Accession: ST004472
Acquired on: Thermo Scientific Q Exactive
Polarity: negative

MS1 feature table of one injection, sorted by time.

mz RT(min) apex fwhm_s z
122.045 12.21 4.1e5 14 -
304.061 12.21 1.9e5 7 -
119.035 12.22 2.5e5 56 -
135.045 12.22 1.9e5 182 -
114.936 12.22 1.6e5 2 -
91.031 12.22 6.9e5 12 -
370.156 12.22 5.5e5 29 -
183.069 12.22 4.6e5 32 -
125.900 12.22 1.4e5 1 -
307.093 12.22 1.3e5 6 1
222.058 12.22 1.2e5 34 -
187.080 12.23 8.2e5 33 -
223.056 12.23 4.8e5 10 -
148.051 12.23 4.0e5 15 -
102.056 12.23 2.2e5 7 -
120.057 12.23 1.3e5 28 -
131.044 12.23 4.3e5 24 -
221.159 12.23 3.9e5 6 -
134.047 12.23 3.0e5 4 -
223.158 12.23 1.2e5 6 -
87.027 12.24 2.4e5 31 -
74.999 12.25 4.3e5 16 -
125.900 12.25 1.1e5 5 -
73.029 12.25 5.1e5 10 1
161.045 12.25 1.7e5 29 -
186.080 12.25 1.3e5 23 -
104.034 12.26 3.5e5 33 -
242.052 12.26 2.8e5 44 -
165.040 12.26 2.3e5 21 -
103.022 12.26 1.5e5 28 -
143.035 12.26 1.2e5 33 -
185.158 12.27 6.6e5 6 -
184.993 12.27 4.0e5 1 -
250.076 12.27 3.2e5 45 -
92.063 12.27 2.4e5 6 -
220.944 12.27 2.4e5 1 -
245.222 12.27 2.3e5 6 -
389.290 12.27 1.6e5 35 -
248.198 12.27 1.5e5 6 -
183.060 12.27 1.4e5 31 -
